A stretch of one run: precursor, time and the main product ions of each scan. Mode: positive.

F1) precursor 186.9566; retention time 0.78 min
101.951 (12), 117.931 (9), 117.950 (14), 118.966 (12), 128.951 (8), 137.023 (5), 141.969 (11), 145.933 (8), 146.956 (40), 159.913 (12), 159.945 (12), 159.968 (29), 162.943 (12), 163.936 (27), 163.963 (46), 164.942 (9), 180.960 (11), 180.998 (8), 181.950 (100), 181.980 (13), 182.153 (6), 182.178 (5), 182.955 (8), 186.955 (47)

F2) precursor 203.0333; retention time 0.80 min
149.100 (6), 183.023 (8), 184.952 (4), 185.118 (5), 203.032 (100)

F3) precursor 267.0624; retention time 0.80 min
81.048 (12), 140.068 (12), 228.242 (7), 267.061 (100)

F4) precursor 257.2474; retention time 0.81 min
98.060 (19), 98.976 (17), 101.047 (9), 103.073 (31), 187.180 (11), 199.169 (14), 203.904 (10), 205.181 (17), 257.251 (100)

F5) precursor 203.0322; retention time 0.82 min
109.033 (6), 142.901 (9), 166.978 (11), 179.006 (7), 203.029 (100)

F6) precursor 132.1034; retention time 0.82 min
121.971 (12), 132.102 (100)

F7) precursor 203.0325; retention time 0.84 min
84.957 (12), 114.040 (7), 128.956 (10), 158.157 (6), 167.109 (8), 179.963 (7), 184.039 (9), 203.033 (100)

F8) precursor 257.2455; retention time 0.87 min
89.041 (7), 98.059 (15), 101.063 (11), 124.007 (7), 129.051 (16), 131.110 (17), 135.090 (9), 166.981 (11), 177.087 (6), 187.109 (12), 199.156 (3), 213.017 (8), 214.151 (10), 220.112 (8), 237.226 (7), 257.246 (100)

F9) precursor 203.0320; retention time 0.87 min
85.058 (4), 87.022 (9), 163.029 (9), 183.026 (12), 203.034 (100)

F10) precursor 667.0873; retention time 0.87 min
225.918 (4), 228.967 (5), 268.965 (4), 288.937 (6), 289.935 (6), 296.944 (4), 309.952 (4), 373.965 (8), 393.977 (3), 395.959 (3), 415.972 (5), 463.152 (4), 475.986 (4), 477.149 (4), 477.985 (8), 535.817 (3), 540.013 (11), 558.003 (3), 577.753 (5), 621.943 (10), 622.024 (100), 623.025 (17), 624.034 (3)

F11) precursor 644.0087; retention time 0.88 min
313.874 (5), 321.115 (14), 357.045 (11), 582.996 (9), 644.012 (100)

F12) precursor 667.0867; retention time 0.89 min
209.938 (4), 225.919 (3), 227.934 (4), 266.930 (5), 288.936 (5), 288.987 (3), 308.925 (3), 331.956 (4), 413.990 (6), 540.017 (5), 621.955 (12), 622.028 (100), 622.859 (3), 622.922 (3), 623.028 (18)

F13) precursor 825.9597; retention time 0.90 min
240.930 (12), 246.907 (13), 248.889 (9), 266.869 (7), 295.186 (9), 337.959 (7), 347.323 (7), 353.173 (6), 355.893 (9), 375.038 (8), 422.948 (7), 449.905 (10), 469.918 (7), 477.972 (9), 508.697 (8), 518.215 (7), 533.934 (7), 539.999 (7), 559.675 (11), 563.922 (6), 581.929 (8), 583.951 (8), 622.011 (9), 654.028 (8), 694.405 (11), 695.929 (7), 783.695 (7), 825.961 (100)

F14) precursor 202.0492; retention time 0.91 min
87.033 (5), 115.977 (7), 166.120 (5), 175.049 (7), 179.960 (6), 198.994 (5), 202.048 (100)

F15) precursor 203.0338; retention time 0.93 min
114.038 (11), 116.002 (7), 143.005 (9), 158.145 (11), 161.077 (4), 167.109 (7), 169.071 (9), 179.019 (8), 183.033 (8), 184.113 (10), 184.183 (7), 185.152 (7), 187.100 (7), 203.034 (100)

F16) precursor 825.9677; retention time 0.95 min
243.896 (12), 244.005 (18), 245.897 (24), 248.915 (18), 264.879 (18), 268.874 (12), 289.949 (9), 321.927 (11), 340.881 (10), 375.905 (10), 378.862 (12), 424.841 (9), 429.940 (21), 467.941 (10), 509.994 (12), 581.939 (21), 582.902 (15), 583.908 (10), 606.563 (9), 622.024 (8), 645.009 (10), 672.761 (10), 693.966 (8), 695.896 (10), 761.806 (8), 784.937 (7), 785.920 (14), 825.962 (100)

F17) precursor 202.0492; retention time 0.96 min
113.965 (5), 129.958 (6), 155.969 (6), 162.016 (5), 174.053 (3), 174.095 (3), 183.143 (4), 185.025 (4), 202.049 (100)

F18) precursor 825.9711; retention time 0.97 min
185.940 (49), 247.876 (69), 254.924 (32), 263.905 (26), 265.895 (55), 287.996 (51), 337.905 (64), 339.890 (49), 345.891 (59), 357.907 (53), 359.939 (49), 449.906 (73), 457.932 (40), 467.901 (100), 471.910 (51), 563.963 (51), 581.922 (42), 621.996 (67), 643.994 (29), 688.741 (63), 693.961 (19), 694.951 (46), 713.985 (59), 789.964 (37), 823.034 (51), 824.065 (42)

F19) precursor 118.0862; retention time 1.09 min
100.073 (12), 118.088 (100)

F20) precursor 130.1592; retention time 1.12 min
102.077 (9), 130.157 (100)

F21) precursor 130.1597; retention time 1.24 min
84.082 (6), 130.161 (100)

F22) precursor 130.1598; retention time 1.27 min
113.055 (5), 130.160 (100)

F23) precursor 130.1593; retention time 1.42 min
79.984 (9), 98.973 (7), 130.162 (100)

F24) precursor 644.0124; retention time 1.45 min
181.097 (14), 284.879 (10), 360.958 (8), 371.197 (12), 494.581 (9), 562.706 (10), 602.867 (7), 610.125 (8), 642.065 (15), 644.014 (100)

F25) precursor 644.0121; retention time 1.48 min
326.981 (18), 356.838 (16), 430.835 (20), 434.707 (10), 475.834 (11), 554.401 (18), 644.010 (100)

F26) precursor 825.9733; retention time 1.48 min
200.847 (10), 245.891 (21), 247.921 (8), 263.915 (8), 272.931 (9), 311.946 (4), 312.902 (11), 337.892 (15), 355.905 (11), 357.906 (9), 358.877 (10), 449.910 (12), 458.789 (6), 459.826 (6), 536.718 (12), 581.877 (9), 581.926 (9), 583.923 (14), 622.031 (6), 622.996 (5), 628.806 (6), 655.949 (6), 659.498 (5), 686.201 (4), 706.178 (5), 783.934 (12), 823.931 (11), 825.961 (100)

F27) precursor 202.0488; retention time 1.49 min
102.090 (12), 153.025 (10), 174.050 (21), 202.049 (100)

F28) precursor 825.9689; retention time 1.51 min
238.966 (41), 245.894 (67), 264.887 (36), 265.915 (54), 274.940 (43), 299.936 (51), 301.919 (49), 304.921 (35), 321.901 (58), 347.983 (36), 348.992 (30), 394.866 (34), 400.938 (60), 420.664 (57), 449.877 (51), 519.165 (48), 565.979 (51), 579.885 (52), 579.958 (35), 581.941 (58), 597.042 (35), 643.905 (39), 677.997 (100), 686.121 (36), 691.003 (43), 693.965 (42), 694.961 (63), 783.912 (46)

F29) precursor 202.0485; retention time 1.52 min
113.988 (5), 158.147 (4), 161.073 (9), 161.997 (7), 177.976 (6), 178.973 (3), 180.004 (6), 183.943 (5), 187.100 (10), 202.048 (100)

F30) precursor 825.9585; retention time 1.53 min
237.931 (35), 245.892 (100), 247.893 (41), 248.917 (28), 262.851 (37), 263.923 (43), 269.982 (39), 306.742 (28), 319.866 (37), 330.897 (28), 331.932 (31), 332.971 (25), 335.907 (64), 336.899 (28), 367.904 (27), 416.916 (25), 421.904 (25), 532.949 (31), 565.950 (61), 581.925 (51), 582.706 (28), 583.780 (31), 602.933 (25), 622.009 (53), 623.029 (29), 695.941 (62), 789.988 (26), 821.964 (31)

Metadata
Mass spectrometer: maXis
Study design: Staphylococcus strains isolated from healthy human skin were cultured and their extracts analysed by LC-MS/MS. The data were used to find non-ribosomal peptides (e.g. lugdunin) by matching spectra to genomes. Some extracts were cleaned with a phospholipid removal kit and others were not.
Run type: pooled QC
Project: Staphylococcus healthy skin isolates
Repository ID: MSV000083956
